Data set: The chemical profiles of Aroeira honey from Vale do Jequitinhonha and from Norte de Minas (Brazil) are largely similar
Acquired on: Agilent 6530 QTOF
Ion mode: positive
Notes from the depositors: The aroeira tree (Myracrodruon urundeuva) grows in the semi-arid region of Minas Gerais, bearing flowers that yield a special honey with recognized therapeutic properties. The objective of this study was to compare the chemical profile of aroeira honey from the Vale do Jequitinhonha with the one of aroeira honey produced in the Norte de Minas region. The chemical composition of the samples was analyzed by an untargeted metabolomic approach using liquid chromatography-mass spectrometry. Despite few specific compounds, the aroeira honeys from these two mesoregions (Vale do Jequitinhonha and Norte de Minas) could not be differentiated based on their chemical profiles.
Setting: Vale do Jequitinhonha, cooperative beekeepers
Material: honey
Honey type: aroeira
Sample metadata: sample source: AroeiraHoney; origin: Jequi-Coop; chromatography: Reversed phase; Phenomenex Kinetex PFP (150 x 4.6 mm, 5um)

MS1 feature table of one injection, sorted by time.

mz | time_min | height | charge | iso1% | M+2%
232.129 | 3.03 | 2.8e3 | - | - | -
244.942 | 3.03 | 1.6e3 | - | - | -
318.157 | 3.03 | 1.3e3 | - | - | -
168.957 | 3.03 | 1.3e3 | - | - | -
597.112 | 3.03 | 1.2e3 | - | - | -
306.090 | 3.03 | 1.1e3 | - | - | -
417.050 | 3.03 | 1.1e3 | - | - | -
231.016 | 3.03 | 9.8e2 | - | - | -
258.112 | 3.04 | 3.0e3 | - | - | -
140.962 | 3.04 | 1.6e3 | - | - | -
433.019 | 3.05 | 1.2e3 | - | - | -
364.093 | 3.05 | 1.1e3 | - | - | -
136.992 | 3.05 | 1.1e3 | - | - | -
243.015 | 3.05 | 1.0e3 | - | - | -
393.100 | 3.06 | 3.8e3 | 1 | 17 | -
144.065 | 3.06 | 3.1e3 | - | - | -
112.076 | 3.06 | 2.4e3 | - | - | -
302.085 | 3.06 | 1.7e3 | - | - | -
202.107 | 3.06 | 1.4e3 | - | - | -
318.152 | 3.06 | 1.2e3 | - | - | -
261.095 | 3.06 | 3.7e3 | - | - | -
415.071 | 3.06 | 1.3e3 | - | - | -
382.140 | 3.06 | 1.2e3 | - | - | -
261.031 | 3.06 | 1.0e3 | - | - | -
173.030 | 3.06 | 1.0e3 | - | - | -
122.096 | 3.08 | 2.9e3 | - | - | -
511.160 | 3.08 | 1.6e3 | - | - | -
122.967 | 3.08 | 1.5e3 | - | - | -
109.943 | 3.08 | 1.4e3 | - | - | -
114.968 | 3.08 | 1.0e3 | - | - | -
119.087 | 3.08 | 1.0e3 | - | - | -
309.052 | 3.08 | 9.9e2 | - | - | -
302.143 | 3.09 | 4.2e3 | 1 | 16 | -
331.098 | 3.09 | 2.7e3 | - | - | -
219.048 | 3.09 | 1.5e3 | - | - | -
106.973 | 3.09 | 9.9e2 | - | - | -
130.992 | 3.11 | 2.4e3 | - | - | -
212.924 | 3.11 | 1.4e3 | - | - | -
172.061 | 3.11 | 1.3e3 | - | - | -
255.267 | 3.11 | 1.0e3 | - | - | -
